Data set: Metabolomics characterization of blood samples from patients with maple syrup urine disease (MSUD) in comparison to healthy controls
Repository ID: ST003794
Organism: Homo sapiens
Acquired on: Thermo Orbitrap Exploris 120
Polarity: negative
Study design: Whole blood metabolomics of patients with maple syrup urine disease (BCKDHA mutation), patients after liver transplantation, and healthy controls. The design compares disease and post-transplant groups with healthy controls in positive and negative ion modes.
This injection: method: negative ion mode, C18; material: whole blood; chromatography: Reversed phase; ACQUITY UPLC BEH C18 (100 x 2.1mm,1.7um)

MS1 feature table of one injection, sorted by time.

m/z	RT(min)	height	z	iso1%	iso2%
575.7847	7.44	1.3e6	-	-	-
558.8154	7.44	1.2e6	-	-	-
605.8720	7.44	1.0e6	-	-	-
566.8463	7.44	1.0e6	-	-	-
444.8348	7.44	9.9e5	-	-	-
577.8760	7.44	9.0e5	-	-	-
139.9413	7.44	8.8e5	-	-	-
179.9912	7.44	8.3e5	-	-	-
128.9586	7.44	7.7e5	-	-	-
507.8804	7.44	7.5e5	-	-	-
548.7862	7.44	6.9e5	-	-	-
603.8002	7.44	6.3e5	-	-	-
125.9121	7.44	6.2e5	-	-	-
445.8359	7.44	6.1e5	-	-	-
380.9043	7.44	3.7e6	-	-	-
596.8391	7.44	3.3e6	-	-	-
500.9187	7.44	3.2e6	1	53	58
114.9876	7.44	3.2e6	-	-	-
462.8955	7.44	3.0e6	-	-	-
454.8638	7.44	2.9e6	1	38	51
464.8925	7.44	2.9e6	1	40	-
598.8373	7.44	2.5e6	1	38	-
463.8960	7.44	2.0e6	-	-	-
578.8736	7.44	1.9e6	-	-	-
606.8682	7.44	1.8e6	-	-	-
226.9656	7.44	1.7e6	-	-	-
453.8676	7.44	1.4e6	-	-	-
320.8884	7.44	1.4e6	-	-	-
472.9240	7.44	1.3e6	-	-	-
604.8702	7.44	1.3e6	-	-	-
340.9460	7.44	1.3e6	-	-	-
92.9588	7.44	1.2e6	-	-	-
568.8447	7.44	1.2e6	-	-	-
474.9223	7.44	1.1e6	-	-	-
576.8745	7.44	1.1e6	-	-	-
155.9780	7.44	1.1e6	-	-	-
102.9876	7.44	1.0e6	-	-	-
403.9287	7.44	9.1e5	-	-	-
540.8182	7.44	9.1e5	-	-	-
145.0347	7.44	8.9e5	-	-	-
570.8430	7.44	8.8e5	-	-	-
434.8686	7.44	8.2e5	-	-	-
137.0030	7.44	8.2e5	-	-	-
350.9123	7.44	8.0e5	-	-	-
332.9144	7.44	8.0e5	-	-	-
592.8037	7.44	6.6e5	-	-	-
150.9115	7.44	5.1e5	-	-	-
150.9803	7.44	5.0e5	-	-	-
330.9171	7.45	1.4e6	-	-	-
322.8855	7.45	1.2e6	-	-	-
254.8218	7.45	1.1e6	-	-	-
339.8871	7.45	7.1e5	-	-	-
436.8656	7.45	6.4e5	-	-	-
328.8578	7.46	1.5e6	-	-	-
340.8835	7.46	1.2e6	-	-	-
253.9222	7.46	8.7e5	-	-	-
216.9367	7.47	3.2e6	1	14	44
165.8363	7.47	2.5e6	-	-	-
189.8612	7.47	2.0e6	-	-	-
270.7875	7.47	1.6e6	-	-	-
191.8577	7.47	1.6e6	-	-	-
310.8597	7.47	1.5e6	-	-	-
160.8781	7.47	1.1e6	-	-	-
222.8818	7.47	7.0e5	-	-	-
193.8536	7.47	6.2e5	-	-	-
91.0183	7.47	5.9e5	-	-	-
398.8423	7.47	4.7e5	-	-	-
94.9560	7.47	4.5e5	-	-	-
436.8034	7.47	4.0e5	-	-	-
442.7432	7.48	2.7e6	-	-	-
268.7906	7.48	2.0e6	-	-	-
266.7939	7.48	1.3e6	-	-	-
214.8771	7.48	1.2e6	-	-	-
244.8012	7.48	9.4e5	-	-	-
341.7898	7.48	9.0e5	-	-	-
272.7844	7.48	8.6e5	-	-	-
124.8936	7.48	8.4e5	-	-	-
315.7921	7.48	8.2e5	-	-	-
479.7914	7.48	7.7e5	-	-	-
278.8193	7.48	7.6e5	-	-	-
118.9297	7.48	6.6e5	-	-	-
167.8341	7.48	6.6e5	-	-	-
276.8224	7.48	6.6e5	-	-	-
316.7888	7.48	6.6e5	-	-	-
278.9073	7.48	6.3e5	-	-	-
406.7810	7.48	4.6e5	-	-	-
477.7937	7.48	3.7e5	-	-	-
338.7919	7.48	2.0e6	-	-	-
312.8569	7.48	1.5e6	-	-	-
258.7617	7.48	9.8e5	-	-	-
260.7586	7.48	8.1e5	-	-	-
339.7930	7.48	7.7e5	-	-	-
328.8308	7.48	6.8e5	-	-	-
326.7661	7.48	6.6e5	-	-	-
447.7387	7.48	6.6e5	-	-	-
458.7211	7.48	5.4e5	-	-	-
339.8132	7.48	4.7e5	-	-	-
174.8283	7.49	2.9e6	-	-	-
444.7406	7.49	2.8e6	-	-	-
308.8002	7.49	2.2e6	-	-	-
302.8279	7.49	2.0e6	1	30	-
240.8321	7.49	1.7e6	-	-	-
303.7663	7.49	1.7e6	-	-	-
264.8576	7.49	8.4e5	-	-	-
140.9492	7.49	8.2e5	-	-	-
314.8541	7.49	7.6e5	-	-	-
206.8454	7.49	7.5e5	-	-	-
318.8018	7.49	7.0e5	-	-	-
374.8270	7.49	6.8e5	-	-	-
398.7477	7.49	6.4e5	-	-	-
422.6859	7.49	5.9e5	-	-	-
441.7470	7.49	5.8e5	-	-	-
142.9212	7.49	5.4e5	-	-	-
304.7626	7.50	2.7e6	1	32	-
208.9050	7.50	2.3e6	-	-	-
298.7713	7.50	2.2e6	1	31	-
301.7691	7.50	1.7e6	-	-	-
330.7603	7.50	1.4e6	-	-	-
328.7632	7.50	1.4e6	-	-	-
260.8470	7.50	1.2e6	-	-	-
265.8541	7.50	1.1e6	-	-	-
176.8252	7.50	8.6e5	-	-	-
396.7508	7.50	8.0e5	-	-	-
448.7355	7.50	8.0e5	-	-	-
327.7873	7.50	7.4e5	-	-	-
424.6831	7.50	6.8e5	-	-	-
210.9022	7.50	6.3e5	-	-	-
386.7217	7.50	6.0e5	-	-	-
157.9141	7.50	6.0e5	-	-	-
204.8484	7.50	5.5e5	-	-	-
372.8301	7.50	5.1e5	-	-	-
471.7600	7.50	4.2e5	-	-	-
227.8095	7.51	3.0e6	-	-	-
206.9078	7.51	2.8e6	-	-	-
292.7993	7.51	1.9e6	1	25	-
316.7372	7.51	1.7e6	-	-	-
138.8896	7.51	1.2e6	-	-	-
290.8021	7.51	1.1e6	-	-	-
206.7886	7.51	1.1e6	-	-	-
155.8741	7.51	7.7e5	-	-	-
296.7934	7.51	7.4e5	-	-	-
388.7190	7.51	7.2e5	-	-	-
208.7858	7.51	6.6e5	-	-	-
157.8705	7.51	5.8e5	-	-	-
331.7612	7.51	5.6e5	-	-	-
434.7118	7.51	5.6e5	-	-	-
362.8012	7.51	5.0e5	-	-	-
432.7140	7.51	4.4e5	-	-	-
382.6846	7.51	4.3e5	-	-	-
331.7817	7.51	4.0e5	-	-	-
306.7759	7.51	3.9e5	-	-	-
132.8570	7.51	3.8e5	-	-	-
183.9264	7.51	3.4e5	-	-	-
253.8279	7.52	1.5e6	-	-	-
258.8499	7.52	1.1e6	-	-	-
286.8814	7.52	1.0e6	-	-	-
300.7416	7.52	8.9e5	-	-	-
378.6900	7.52	8.7e5	-	-	-
268.8788	7.52	8.2e5	-	-	-
198.8761	7.52	7.4e5	-	-	-
308.7734	7.52	7.2e5	-	-	-
148.8629	7.52	4.4e5	-	-	-
112.8950	7.52	4.0e5	-	-	-
299.9084	7.52	3.5e5	-	-	-
324.7257	7.52	1.7e6	-	-	-
284.7675	7.52	1.6e6	1	26	63
323.7295	7.52	1.4e6	-	-	-
306.7599	7.52	1.3e6	-	-	-
332.7577	7.52	1.0e6	-	-	-
380.6871	7.52	7.2e5	-	-	-
354.7697	7.52	6.9e5	-	-	-
366.7953	7.52	6.9e5	-	-	-
329.7845	7.52	6.1e5	-	-	-
157.9436	7.52	5.9e5	-	-	-
238.7921	7.52	5.5e5	-	-	-
472.6131	7.52	4.3e5	-	-	-
412.6569	7.52	3.7e5	-	-	-
334.7548	7.52	3.6e5	-	-	-
322.7285	7.53	3.8e6	-	-	-
251.8307	7.53	2.3e6	-	-	-
262.8605	7.53	2.1e6	-	-	-
154.8976	7.53	2.1e6	-	-	-
249.8336	7.53	1.6e6	-	-	-
282.7703	7.53	1.5e6	-	-	-
376.6930	7.53	9.8e5	-	-	-
248.8210	7.53	9.3e5	-	-	-
298.7445	7.53	9.2e5	-	-	-
252.8151	7.53	8.0e5	-	-	-
91.0193	7.53	7.0e5	-	-	-
302.7388	7.53	6.4e5	-	-	-
270.8758	7.53	6.4e5	-	-	-
155.9478	7.53	6.3e5	-	-	-
416.6515	7.53	5.8e5	-	-	-
394.6643	7.53	5.0e5	-	-	-
254.8286	7.53	4.9e5	-	-	-
181.9167	7.53	4.1e5	-	-	-
212.8529	7.53	3.8e5	-	-	-
321.7323	7.54	1.9e6	-	-	-
294.7963	7.54	1.5e6	-	-	-
229.8065	7.54	1.1e6	-	-	-
